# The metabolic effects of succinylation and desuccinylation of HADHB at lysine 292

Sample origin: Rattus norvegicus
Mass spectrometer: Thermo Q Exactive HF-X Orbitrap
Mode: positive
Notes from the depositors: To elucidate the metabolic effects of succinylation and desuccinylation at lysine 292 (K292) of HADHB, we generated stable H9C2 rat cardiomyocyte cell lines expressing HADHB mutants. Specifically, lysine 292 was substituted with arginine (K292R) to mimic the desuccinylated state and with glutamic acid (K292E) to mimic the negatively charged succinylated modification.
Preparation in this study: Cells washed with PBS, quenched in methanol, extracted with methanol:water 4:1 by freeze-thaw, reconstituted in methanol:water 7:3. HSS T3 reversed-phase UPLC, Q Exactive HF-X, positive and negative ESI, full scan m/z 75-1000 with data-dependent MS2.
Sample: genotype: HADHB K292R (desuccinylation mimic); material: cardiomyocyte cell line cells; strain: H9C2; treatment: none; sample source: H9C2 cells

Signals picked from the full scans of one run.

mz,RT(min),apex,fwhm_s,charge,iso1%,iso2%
931.1463,2.94,1.7e6,4,3,108,-
298.9197,2.94,1.6e6,8,-,-,-
421.7426,2.94,1.4e6,5,-,-,-
171.1376,2.94,7.6e5,35,-,-,-
285.1571,2.95,9.0e6,6,3,44,-
421.2445,2.95,7.5e6,8,-,-,-
706.3663,2.95,2.2e6,9,-,-,-
398.2228,2.95,1.6e6,8,-,-,-
299.1710,2.95,1.4e6,7,-,-,-
420.9940,2.97,8.1e6,7,2,58,-
560.9909,2.97,4.0e6,7,3,83,-
587.5909,2.97,2.4e6,9,-,-,-
427.2328,2.97,2.0e6,6,2,42,-
705.9427,2.97,1.9e6,18,-,-,-
105.0339,2.97,1.5e6,11,-,-,-
435.7466,2.97,1.5e6,8,-,-,-
408.8824,2.97,1.3e6,9,-,-,-
429.2361,2.97,1.1e6,4,-,-,-
596.1850,2.97,9.1e5,8,-,-,-
628.3231,2.97,8.3e5,5,-,-,-
537.1657,2.97,7.5e5,35,-,-,-
156.0767,2.97,7.4e5,7,-,-,-
262.1114,2.98,4.0e6,6,-,-,-
404.5843,2.98,3.8e6,6,3,70,-
144.1745,2.98,3.3e6,8,-,-,-
706.2246,2.98,2.6e6,14,-,-,-
618.4487,2.98,1.6e6,15,-,-,-
435.4952,2.98,1.6e6,6,-,-,-
406.7475,2.98,1.5e6,5,-,-,-
139.0755,2.98,1.4e6,28,-,-,-
307.1631,2.98,1.3e6,7,-,-,-
271.0769,2.98,9.3e5,5,-,-,-
165.0911,2.98,8.4e5,38,-,-,-
319.1723,2.98,7.6e5,5,-,-,-
306.9124,2.99,2.0e6,7,-,-,-
606.3702,2.99,2.0e6,6,2,80,-
706.5157,2.99,1.8e6,12,-,-,-
370.1988,2.99,1.4e6,4,-,-,-
113.0964,2.99,1.0e6,75,-,-,-
388.7346,2.99,9.0e5,3,-,-,-
212.1646,2.99,8.6e5,3,-,-,-
617.9458,3.00,6.4e6,11,-,-,-
371.2270,3.00,5.5e6,7,1,21,-
393.2094,3.00,3.6e6,6,-,-,-
366.8934,3.00,2.0e6,8,3,78,-
289.4888,3.00,1.2e6,5,-,-,-
612.1815,3.00,8.9e5,6,-,-,-
335.2787,3.00,8.9e5,69,-,-,-
647.0155,3.00,8.8e5,5,3,108,-
472.2741,3.00,7.5e5,8,-,-,-
618.0746,3.02,5.5e6,14,-,-,-
618.2011,3.02,4.6e6,13,-,-,-
549.3991,3.02,4.3e6,6,3,59,-
549.2885,3.02,3.7e6,9,-,-,-
474.2555,3.02,3.7e6,7,3,59,-
549.1781,3.02,2.1e6,12,-,-,-
402.2184,3.02,2.1e6,5,-,-,-
409.1848,3.02,1.9e6,5,-,-,-
422.7334,3.02,1.4e6,5,-,-,-
823.5979,3.02,1.3e6,5,-,-,-
727.3582,3.02,1.1e6,5,-,-,-
549.8420,3.02,1.0e6,5,-,-,-
502.7694,3.02,9.7e5,12,-,-,-
479.2673,3.02,9.5e5,6,-,-,-
453.2594,3.02,9.0e5,8,-,-,-
409.2157,3.02,8.4e5,8,-,-,-
355.9444,3.03,9.7e6,7,2,22,-
549.5091,3.03,4.3e6,8,-,-,-
493.2635,3.03,1.4e6,5,-,-,-
757.6601,3.03,1.3e6,8,-,-,-
594.8042,3.03,1.3e6,4,-,-,-
213.1099,3.03,1.2e6,11,-,-,-
352.4384,3.03,9.5e5,3,-,-,-
388.9829,3.03,8.5e5,5,-,-,-
522.2158,3.03,8.1e5,5,-,-,-
256.0140,3.03,7.7e5,39,-,-,-
706.0838,3.04,2.6e6,14,-,-,-
151.0051,3.04,1.9e6,121,-,-,-
510.0264,3.04,1.4e6,5,-,-,-
449.4461,3.04,1.3e6,4,-,-,-
705.7920,3.04,1.0e6,5,-,-,-
352.1892,3.04,1.0e6,4,-,-,-
126.0332,3.04,1.0e6,69,-,-,-
146.9804,3.04,9.7e5,98,-,-,-
449.8461,3.04,9.1e5,6,-,-,-
549.9664,3.04,8.7e5,8,-,-,-
254.1023,3.04,8.5e5,5,-,-,-
187.0647,3.04,8.4e5,22,-,-,-
473.9233,3.06,5.2e6,6,1,23,-
617.8222,3.06,5.2e6,11,2,85,-
542.7891,3.06,3.4e6,5,-,-,-
493.7048,3.06,2.4e6,5,2,64,-
438.4413,3.06,1.6e6,6,-,-,-
156.0479,3.06,1.6e6,8,-,-,-
423.0185,3.06,1.4e6,5,-,-,-
123.0407,3.06,1.3e6,219,-,-,-
438.6411,3.06,1.2e6,5,-,-,-
255.1207,3.06,1.2e6,5,-,-,-
419.2277,3.06,1.1e6,6,-,-,-
618.5727,3.06,1.1e6,7,-,-,-
285.6678,3.06,1.1e6,4,-,-,-
349.5302,3.06,1.0e6,5,-,-,-
828.4157,3.06,9.8e5,5,-,-,-
495.2630,3.06,8.8e5,5,-,-,-
111.5413,3.06,8.2e5,14,-,-,-
257.1866,3.06,8.0e5,3,-,-,-
542.0367,3.07,8.1e6,6,2,87,-
265.1765,3.07,7.3e6,32,3,41,-
986.3972,3.07,2.7e6,5,-,-,-
617.6997,3.07,2.4e6,10,-,-,-
722.3732,3.07,2.3e6,6,1,50,-
188.1279,3.07,1.6e6,7,-,-,-
456.2369,3.07,1.3e6,4,-,-,-
456.0393,3.07,1.2e6,5,-,-,-
597.3180,3.07,1.0e6,8,-,-,-
571.6460,3.07,8.3e5,5,-,-,-
413.7546,3.07,7.6e5,4,-,-,-
126.0918,3.07,7.5e5,10,-,-,-
453.5760,3.07,7.4e5,3,-,-,-
434.6323,3.08,4.1e6,6,-,-,-
589.4522,3.08,2.8e6,9,-,-,-
549.6206,3.08,2.7e6,15,-,-,-
723.0391,3.08,1.9e6,6,-,-,-
509.7731,3.08,1.9e6,6,-,-,-
307.1433,3.08,1.7e6,7,-,-,-
354.7009,3.08,1.2e6,5,-,-,-
160.0757,3.08,1.1e6,5,-,-,-
171.0993,3.09,2.7e6,11,-,-,-
428.9874,3.09,2.2e6,7,2,64,-
429.2369,3.09,2.1e6,6,-,-,-
149.1173,3.09,1.4e6,9,-,-,-
409.5705,3.11,1.0e7,5,3,68,-
219.1135,3.11,6.8e6,5,1,17,-
102.0916,3.11,6.2e6,74,-,-,-
202.0864,3.11,4.9e6,5,-,-,-
620.8254,3.11,3.1e6,5,-,-,-
424.4978,3.11,2.7e6,9,-,-,-
589.3067,3.11,2.2e6,8,-,-,-
366.4384,3.11,1.7e6,8,2,53,-
589.7375,3.11,1.5e6,10,-,-,-
402.9914,3.12,1.8e6,5,-,-,-
613.8538,3.12,1.6e6,5,-,-,-
293.5525,3.12,1.4e6,5,-,-,-
176.1047,3.12,1.4e6,7,-,-,-
370.1932,3.12,1.1e6,7,-,-,-
419.2319,3.12,1.1e6,7,-,-,-
100.0397,3.12,9.9e5,13,-,-,-
502.2639,3.13,8.3e6,5,2,65,-
424.7474,3.13,2.6e6,8,-,-,-
549.7338,3.13,1.7e6,4,-,-,-
589.5985,3.13,1.7e6,10,-,-,-
293.3523,3.13,1.7e6,4,-,-,-
402.7400,3.13,1.7e6,6,2,72,-
431.4978,3.13,1.6e6,4,2,54,-
669.3445,3.13,1.5e6,4,3,78,-
632.3147,3.13,1.3e6,8,2,77,-
565.6637,3.13,1.2e6,6,3,100,-
366.6889,3.13,1.2e6,8,-,-,-
459.7405,3.13,1.2e6,6,-,-,-
208.1551,3.13,8.5e5,8,-,-,-
156.1385,3.13,7.4e5,15,-,-,-
502.5119,3.14,7.8e6,5,2,32,-
221.1048,3.14,1.7e6,6,-,-,-
425.0003,3.14,1.7e6,5,-,-,-
621.9380,3.14,1.5e6,7,-,-,-
431.7480,3.14,1.4e6,6,-,-,-
714.3608,3.14,1.2e6,4,2,56,-
795.6589,3.14,9.6e5,4,-,-,-
654.4553,3.14,8.6e5,5,-,-,-
348.0698,3.14,7.8e5,44,-,-,-
215.1258,3.16,5.4e6,10,-,-,-
415.2540,3.16,3.9e6,6,1,20,-
509.2920,3.16,2.1e6,4,3,47,-
193.1430,3.16,1.6e6,10,-,-,-
453.2080,3.16,1.3e6,7,-,-,-
409.2554,3.16,1.2e6,7,-,-,-
226.1440,3.16,1.1e6,6,-,-,-
355.0704,3.16,9.3e5,35,-,-,-
99.5317,3.16,8.5e5,23,-,-,-
437.2365,3.17,2.6e6,7,-,-,-
379.8633,3.17,2.4e6,6,3,76,-
289.8301,3.17,1.9e6,7,3,68,-
458.2477,3.17,1.1e6,5,-,-,-
238.1104,3.17,9.3e5,5,-,-,-
296.1557,3.17,9.0e5,5,-,-,-
602.8366,3.18,1.8e6,8,2,78,-
312.8586,3.18,1.5e6,36,-,-,-
612.1815,3.18,8.5e5,18,-,-,-
344.2097,3.19,4.2e6,12,-,-,-
344.4102,3.19,2.5e6,10,-,-,-
508.9592,3.19,2.1e6,6,-,-,-
434.9986,3.19,1.9e6,5,-,-,-
463.9282,3.19,1.7e6,5,-,-,-
356.5230,3.19,1.5e6,7,3,55,-
618.1933,3.19,1.4e6,5,-,-,-
351.2025,3.19,1.4e6,5,-,-,-
435.2515,3.19,1.1e6,5,-,-,-
463.7617,3.19,1.1e6,6,-,-,-
556.3142,3.19,1.0e6,6,-,-,-
430.5108,3.19,1.0e6,9,-,-,-
